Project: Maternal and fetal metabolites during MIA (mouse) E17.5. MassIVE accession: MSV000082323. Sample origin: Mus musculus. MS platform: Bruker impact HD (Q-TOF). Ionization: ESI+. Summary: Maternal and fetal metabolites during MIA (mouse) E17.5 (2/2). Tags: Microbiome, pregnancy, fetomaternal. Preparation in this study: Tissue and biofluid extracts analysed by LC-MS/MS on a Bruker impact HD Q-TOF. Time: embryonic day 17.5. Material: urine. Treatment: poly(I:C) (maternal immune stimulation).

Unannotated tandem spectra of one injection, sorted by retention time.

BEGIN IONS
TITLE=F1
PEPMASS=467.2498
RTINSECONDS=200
130.0864 2
147.0437 2
162.0555 2
191.1196 10
210.1633 2
252.1653 4
274.0694 2
275.9914 2
276.0860 2
278.1862 2
316.1995 1
318.2187 5
320.2383 2
336.2330 2
362.2079 11
363.2099 4
379.2719 4
380.2161 3
381.2780 2
423.2611 2
464.1483 1
467.2501 100
END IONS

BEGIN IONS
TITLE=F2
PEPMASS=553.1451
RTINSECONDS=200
133.9697 14
162.0536 28
184.0080 14
184.0357 84
185.0415 12
230.0257 13
278.0301 14
289.1108 12
297.1225 17
313.1285 12
320.1175 15
338.0856 32
339.0884 13
351.1146 17
360.0612 100
361.0754 21
362.0763 24
379.0870 15
502.2115 18
519.5239 14
538.5351 18
553.1405 19
END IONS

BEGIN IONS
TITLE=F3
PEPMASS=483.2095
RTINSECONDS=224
130.0648 39
131.0679 5
233.0923 58
234.0954 5
252.1211 3
253.1175 4
255.0741 100
256.0791 3
END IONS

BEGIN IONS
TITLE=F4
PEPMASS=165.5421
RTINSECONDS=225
83.0414 5
107.0821 3
109.0848 4
119.0839 5
121.0643 100
121.1003 11
122.0675 7
123.0842 7
128.0405 4
130.0649 19
131.0678 3
131.9985 5
139.0358 4
139.0513 4
140.0354 5
147.0457 3
148.0250 4
149.0964 38
154.0382 8
154.0665 5
159.0921 5
163.0393 32
END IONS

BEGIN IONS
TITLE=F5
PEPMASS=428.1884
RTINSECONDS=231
199.0757 6
203.0536 5
248.1253 17
255.0652 100
256.0690 12
428.1887 42
END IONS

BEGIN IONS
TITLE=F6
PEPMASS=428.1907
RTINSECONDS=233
120.0790 5
199.0749 7
203.0554 6
248.1223 9
251.1634 9
252.1287 4
255.0647 100
256.0668 8
257.0821 8
302.0720 7
428.1879 32
END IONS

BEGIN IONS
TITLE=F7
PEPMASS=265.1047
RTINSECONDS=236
93.0623 37
98.0219 29
109.1011 74
126.0344 39
128.0751 30
164.0306 48
182.0904 36
190.0547 38
191.1130 30
202.0932 30
216.0627 38
218.9934 30
220.0529 36
221.0783 37
227.0936 30
231.1080 33
244.0266 50
246.0727 60
247.1565 32
248.1306 66
259.0764 37
265.1030 100
END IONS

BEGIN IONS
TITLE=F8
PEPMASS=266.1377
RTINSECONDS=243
79.0538 11
83.0866 11
120.0783 12
149.1043 13
150.0541 11
157.0155 17
164.0511 12
172.0896 10
175.0867 12
176.0468 15
181.0101 11
189.0058 10
205.0942 18
210.1211 12
213.1307 11
221.1067 13
221.1818 11
227.0265 13
241.1310 13
248.1269 30
250.1092 11
266.1402 100
END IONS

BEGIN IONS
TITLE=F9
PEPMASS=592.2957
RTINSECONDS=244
120.0824 6
148.0611 9
195.1061 7
211.1434 9
217.1311 14
235.0945 15
245.1243 10
295.3224 6
298.1776 13
309.1232 6
315.1710 7
327.0787 9
333.1383 8
351.1416 10
379.1845 7
383.0142 6
429.2364 9
446.2248 7
541.9247 7
574.2908 6
589.2192 6
592.2969 100
END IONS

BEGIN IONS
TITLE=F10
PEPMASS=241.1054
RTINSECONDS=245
130.0840 11
143.0836 6
147.0787 7
149.0976 10
150.9766 7
157.1083 6
165.0545 71
165.1034 7
167.1049 15
169.0670 6
177.1307 5
178.1606 6
186.1135 7
193.1563 5
199.0973 5
218.0438 6
219.1057 6
223.1332 10
224.0590 6
227.0609 8
231.0888 9
241.1046 100
END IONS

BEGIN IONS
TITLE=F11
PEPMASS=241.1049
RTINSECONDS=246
98.0222 8
121.1064 12
133.0893 7
137.1041 12
158.9924 7
165.0540 71
166.0614 7
166.0926 8
177.0549 9
177.1283 10
180.0839 9
180.1110 7
189.0390 10
194.9256 7
195.0184 12
196.1383 6
197.1529 7
216.0610 7
220.1024 7
224.1252 8
224.1620 11
241.1035 100
END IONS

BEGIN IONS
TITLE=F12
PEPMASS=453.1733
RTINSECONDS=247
118.0626 6
123.0452 8
150.0566 6
175.1463 6
180.0793 6
193.9923 7
214.0764 12
216.1278 7
234.0814 6
254.1502 13
257.0775 8
273.0665 9
274.1188 6
275.0891 9
275.1467 6
277.0739 10
277.1640 10
288.9747 8
363.1316 8
451.1878 13
451.2851 7
453.1748 100
END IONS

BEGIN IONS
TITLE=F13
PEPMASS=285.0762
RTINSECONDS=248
85.0972 5
117.0666 6
133.0874 6
134.0963 100
135.0968 11
151.1182 6
161.0856 5
169.0861 6
178.0853 29
179.0887 7
189.0980 6
197.0545 9
197.1310 36
219.1755 7
221.1328 14
222.1310 10
239.1369 55
240.0755 5
240.1430 33
266.1386 15
283.1633 7
285.0750 16
END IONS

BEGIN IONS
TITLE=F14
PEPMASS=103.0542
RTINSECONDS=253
79.0231 13
84.9595 5
88.0225 23
89.0250 7
90.0177 6
92.0440 21
95.0514 7
97.0315 8
100.0326 18
103.0536 100
END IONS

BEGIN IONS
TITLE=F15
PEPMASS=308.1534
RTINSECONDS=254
115.0846 15
130.0490 33
131.0544 23
131.0683 16
147.0647 15
148.1127 16
152.0706 40
164.0749 17
165.0925 22
177.1077 15
182.0851 29
189.0711 15
191.1187 36
197.0176 15
221.1451 19
235.0995 24
263.0731 20
267.0748 20
288.1560 16
291.1849 28
306.1295 30
308.1526 100
END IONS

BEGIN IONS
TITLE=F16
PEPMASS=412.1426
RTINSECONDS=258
135.0789 7
174.0921 48
179.0765 7
179.1412 7
180.1092 7
181.0848 11
188.1086 33
189.1158 54
199.0212 10
206.0672 8
217.0321 7
220.0782 16
235.1362 28
235.1647 55
236.1109 87
239.1126 7
249.1095 11
325.7902 7
332.1715 7
355.1352 29
410.2485 7
412.1431 100
END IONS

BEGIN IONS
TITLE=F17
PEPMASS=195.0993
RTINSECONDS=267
121.0462 5
121.0646 7
130.0149 8
133.0891 4
134.1072 6
137.0591 4
148.0236 7
148.0821 5
151.0337 4
153.1271 5
159.0729 7
164.0746 5
169.0196 4
171.0673 4
175.0853 6
177.1139 7
177.1322 4
184.0779 4
190.9936 4
191.0339 4
192.0383 5
195.1008 100
END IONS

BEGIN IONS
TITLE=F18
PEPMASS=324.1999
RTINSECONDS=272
87.8762 68
99.0803 72
113.0585 91
115.0709 58
147.0271 53
151.0942 54
157.1019 70
159.0311 61
178.0847 67
186.0641 53
189.0825 54
206.1164 53
206.8629 82
218.1111 54
228.1376 54
261.1913 60
263.1400 63
265.1430 100
279.1708 56
281.0727 53
283.0496 79
308.0565 60
END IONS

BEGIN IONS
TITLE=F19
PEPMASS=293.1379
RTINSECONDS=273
81.0700 11
93.0257 9
99.0802 11
133.0315 9
137.0052 13
150.1132 11
154.9917 10
164.0383 15
164.1431 10
164.9097 10
174.0889 15
193.0933 9
211.1343 16
212.1492 11
224.1583 9
238.1225 11
240.1040 11
249.1482 10
272.0630 10
291.1240 14
291.1565 11
293.1350 100
END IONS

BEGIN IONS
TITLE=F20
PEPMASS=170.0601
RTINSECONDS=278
104.9741 3
105.0262 3
115.0520 11
119.0860 5
130.0145 4
132.0593 5
147.9723 3
148.0173 4
150.0105 5
152.0898 2
157.1363 6
170.0602 100
END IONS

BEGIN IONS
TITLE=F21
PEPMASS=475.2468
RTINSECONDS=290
130.0485 10
130.0880 6
133.0658 5
145.9880 4
157.1252 6
162.0222 7
164.0370 8
167.0992 7
190.2317 5
191.1465 5
193.1597 5
230.1208 10
251.1609 17
253.1516 5
256.1695 5
259.0912 7
277.1467 8
296.1329 5
301.1411 6
349.0646 8
473.0807 5
475.2468 100
END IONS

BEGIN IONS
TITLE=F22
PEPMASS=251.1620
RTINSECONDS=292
97.1033 8
107.0857 5
108.0881 5
135.0457 6
137.0967 4
143.0301 4
151.1191 7
153.0927 5
159.1045 7
161.0137 5
174.0394 8
175.1476 5
209.0055 6
214.0839 5
215.1019 4
225.1590 6
227.0965 5
232.1507 7
233.1229 12
234.1940 5
245.9718 4
251.1619 100
END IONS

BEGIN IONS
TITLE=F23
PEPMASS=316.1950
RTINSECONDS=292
119.0841 14
121.0998 25
127.0815 11
133.0646 22
137.0977 16
149.0616 33
157.0973 16
161.1343 33
193.1574 19
211.1479 15
214.0080 15
221.1520 21
234.1853 13
255.1167 12
260.1524 14
274.0271 14
281.1585 18
283.1830 18
287.1369 13
299.1671 33
300.1642 21
316.1925 100
END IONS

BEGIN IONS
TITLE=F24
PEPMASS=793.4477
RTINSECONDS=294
86.0950 54
129.0982 23
287.0579 23
303.0626 26
340.1484 31
398.2531 21
405.1579 21
428.2205 24
429.3186 31
433.1850 22
435.1935 24
494.2087 25
502.3104 29
507.2404 33
507.7534 24
514.2853 47
548.3136 26
596.1689 22
638.3082 24
671.3654 38
754.3838 21
793.4534 100
END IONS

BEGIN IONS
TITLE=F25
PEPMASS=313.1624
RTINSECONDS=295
83.0256 5
129.0681 5
133.1005 4
145.0672 4
149.0602 8
150.0728 4
156.0071 4
167.1011 4
175.1136 5
195.1116 5
217.1624 4
237.1147 4
247.1797 8
250.1450 5
279.1231 10
282.1794 4
283.1327 5
287.1943 10
295.1204 5
297.1556 6
311.2541 7
313.1620 100
END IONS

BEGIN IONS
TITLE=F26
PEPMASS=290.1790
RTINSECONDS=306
77.0054 34
85.0237 5
94.0313 100
109.0923 5
111.0857 5
127.1117 5
155.0205 6
165.0919 9
171.0150 5
178.0852 6
191.0641 5
202.9778 5
224.9076 6
235.1547 6
254.1588 5
267.0964 6
271.1208 5
272.1289 10
274.0374 5
288.1303 5
288.2164 26
290.1800 64
END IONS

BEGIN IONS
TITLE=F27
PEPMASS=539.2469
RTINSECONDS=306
115.0408 26
121.0683 21
141.0182 23
147.0793 21
186.9828 20
189.0989 42
281.1891 31
299.1963 26
300.2057 23
301.0742 22
335.2380 20
345.2158 33
363.2114 34
451.4970 23
451.9862 21
477.9753 22
498.4954 47
498.9951 25
505.0534 21
507.4924 100
507.9916 26
509.9858 40
END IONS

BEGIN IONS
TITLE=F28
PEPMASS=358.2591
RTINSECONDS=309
81.0722 10
83.0243 14
85.0281 28
97.0683 11
105.0711 10
107.0840 13
109.1033 12
119.0864 20
125.0957 10
157.0402 10
181.1227 26
185.1408 13
197.1364 11
232.0614 13
237.1229 14
251.1422 11
255.1580 16
322.2505 15
342.1881 12
352.1659 11
356.2006 12
358.2582 100
END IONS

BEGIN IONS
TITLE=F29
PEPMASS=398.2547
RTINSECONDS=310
111.0794 10
121.1034 12
157.1006 12
163.1515 16
166.0948 10
177.1252 10
180.1001 12
181.1206 14
183.1148 10
187.1190 12
200.1334 18
201.1006 13
201.1504 10
225.0219 10
235.1242 11
239.1037 10
299.0290 10
336.6714 14
337.1033 13
396.1805 18
396.2417 19
398.2575 100
END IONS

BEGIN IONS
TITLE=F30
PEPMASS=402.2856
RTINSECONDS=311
95.0861 3
99.0811 4
107.0522 4
153.0756 3
163.1459 8
181.1621 11
187.1418 3
202.0526 3
203.0665 3
218.1564 4
232.9828 4
238.1456 4
239.0835 3
263.1638 3
275.0113 4
299.0550 3
308.9812 4
316.0647 3
335.0854 3
397.0348 3
400.2644 5
402.2872 100
END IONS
